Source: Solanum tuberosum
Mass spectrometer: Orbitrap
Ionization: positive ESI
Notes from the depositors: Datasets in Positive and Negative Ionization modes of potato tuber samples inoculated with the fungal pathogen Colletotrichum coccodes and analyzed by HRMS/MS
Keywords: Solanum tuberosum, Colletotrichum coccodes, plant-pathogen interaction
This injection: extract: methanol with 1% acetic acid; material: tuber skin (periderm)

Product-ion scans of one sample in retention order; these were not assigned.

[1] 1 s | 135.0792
83.0247 44; 84.0325 123;
93.0453 999; 94.0531 801;
135.0792 650

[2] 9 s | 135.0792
84.0325 118; 93.0453 999;
94.0531 790; 135.0791 592

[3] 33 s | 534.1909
56.9657 198; 120.0809 118;
166.0861 89; 176.0377 66;
178.0542 214; 196.0641 207;
201.0439 62; 204.0327 52;
222.0436 651; 237.0284 76;
240.0544 662; 261.0285 49;
369.1122 999; 387.1215 132

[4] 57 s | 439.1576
56.9657 72; 95.0108 46;
135.0443 33; 145.0283 40;
161.0118 47; 163.0391 412;
185.0127 31; 185.0424 41;
189.0071 85; 201.0369 36;
202.0610 50; 221.7767 31;
231.0177 35; 237.0070 144;
249.8140 25; 255.0176 208;
273.0274 207; 367.0342 35;
393.0471 50; 411.0607 91;
429.0698 316; 439.1576 999

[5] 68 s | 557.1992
85.0291 121; 137.0597 999;
138.0631 428; 175.0753 720;
176.0787 490; 187.0753 416;
188.0788 337; 189.0910 148;
190.0948 135; 205.0862 123;
217.0859 141; 218.0890 126;
235.0969 148; 236.0997 165;
264.1096 78; 271.0941 90;
272.0998 92; 280.1039 101;
291.1017 111; 292.1045 217;
311.1270 84; 312.1320 145;
323.1273 97; 324.1303 355;
341.1373 278; 342.1415 870;
504.1920 156; 557.1980 818

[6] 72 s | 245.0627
56.9657 81; 69.0345 50;
86.0970 564; 117.0338 100;
143.0016 166; 145.0284 486;
161.0120 166; 177.0547 999;
185.0114 118; 189.0067 68;
194.7766 44; 221.9273 49;
231.0173 88

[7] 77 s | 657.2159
91.9628 48; 203.0310 72;
205.0470 999; 627.2090 143;
657.2140 896

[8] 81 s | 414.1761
123.0443 104; 131.0493 75;
145.0286 92; 163.0388 999;
165.0540 90; 173.9273 52;
176.1059 58; 222.1122 381;
369.1194 76

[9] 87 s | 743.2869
68.0381 54; 152.0722 63;
159.0410 408; 405.2939 63;
581.2391 120; 743.2865 999

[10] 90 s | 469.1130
103.0543 84; 131.0490 700;
140.0679 215; 144.9930 75;
163.0750 145; 185.0414 107;
185.0570 368; 307.0442 467;
469.1130 999

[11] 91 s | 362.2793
100.1123 999; 126.1276 92;
147.0438 502; 362.2790 581

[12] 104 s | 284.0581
90.9483 49; 108.9588 44;
144.9945 47; 187.0049 115;
192.9952 59; 225.0215 108;
243.0318 106; 256.2825 44;
261.0415 999; 279.0533 125

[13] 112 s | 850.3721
64.0795 26; 168.1692 27;
230.0789 40; 244.0934 48;
258.1108 67; 343.1638 37;
396.3247 106; 434.0140 29;
470.4740 31; 591.1921 29;
688.3188 449; 704.4327 186;
735.7795 31; 819.1408 33;
850.3610 999

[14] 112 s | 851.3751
156.9050 78; 172.7876 71;
258.1126 69; 354.0583 64;
411.0157 80; 425.8377 68;
688.3256 75; 689.3220 427;
705.4434 125; 851.3638 999

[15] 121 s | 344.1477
74.9197 40; 116.9784 42;
117.0334 66; 145.0276 495;
177.0538 999; 207.0641 110;
312.1208 216

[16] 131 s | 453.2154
55.9353 53; 98.0970 107;
144.9584 157; 161.9615 47;
162.9690 180; 185.9611 43;
187.9769 64; 199.9770 107;
211.9772 41; 215.9722 50;
223.9769 49; 271.9969 55;
287.9930 70; 302.0091 45;
380.3308 43; 398.3422 999;
399.3444 121

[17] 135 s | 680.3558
72.0814 45; 100.0761 90;
137.0599 695; 179.0705 163;
236.1286 999; 250.1449 77;
275.9620 48; 307.2020 415;
484.2788 454; 502.2932 179;
680.3558 550

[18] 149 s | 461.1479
56.9656 47; 131.0015 78;
149.0118 103; 225.0426 140;
303.0910 50; 341.1055 411;
415.1422 999; 461.1493 470

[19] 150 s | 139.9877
56.9656 77; 74.0972 999;
114.0893 136; 116.9722 259

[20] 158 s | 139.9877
56.9656 50; 74.0970 999;
114.0890 145; 116.9719 230

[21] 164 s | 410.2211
217.0740 43; 229.0744 443;
247.0852 525; 269.1048 53;
333.1744 147; 351.1845 358;
369.1945 723; 387.2050 999

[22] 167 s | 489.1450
50.9519 47; 57.9900 45;
96.9496 57; 112.9913 71;
131.0019 176; 135.0801 64;
149.0127 246; 207.0329 84;
225.0437 171; 303.0926 87;
341.1064 880; 359.1171 153;
397.1317 557; 415.1436 999;
443.1368 330; 489.1444 703

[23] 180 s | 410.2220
217.0751 48; 229.0749 458;
247.0854 465; 257.0699 86;
258.0777 107; 276.0882 100;
333.1740 137; 351.1851 251;
369.1955 536; 387.2056 999

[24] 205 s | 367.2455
64.0593 27; 70.0651 29;
134.0624 31; 175.0615 31;
213.9375 33; 225.0871 30;
315.8856 37; 331.1724 48;
367.2449 999

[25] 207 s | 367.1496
51.0194 33; 297.6877 45;
314.3290 51; 367.1487 999

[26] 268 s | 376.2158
56.9656 110; 91.9684 60;
92.1076 50; 227.0444 55;
292.2025 52; 317.1784 224;
335.1515 90; 335.1895 999;
353.1988 306

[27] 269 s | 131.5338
86.0972 93; 88.0050 748;
97.0102 999; 106.0154 95;
115.9645 211; 116.9725 83

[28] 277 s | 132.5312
86.0970 99; 88.0047 45;
88.0221 44; 89.0025 776;
97.0098 77; 98.0077 999;
107.0128 141; 117.9596 221;
118.9677 87

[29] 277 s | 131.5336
86.0971 85; 88.0049 777;
97.0101 999; 106.0153 105;
115.9644 232; 116.9724 83

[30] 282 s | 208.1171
84.9604 999; 102.9707 279;
120.9810 183; 125.9864 63;
138.9914 41; 143.9968 388;
162.0074 102
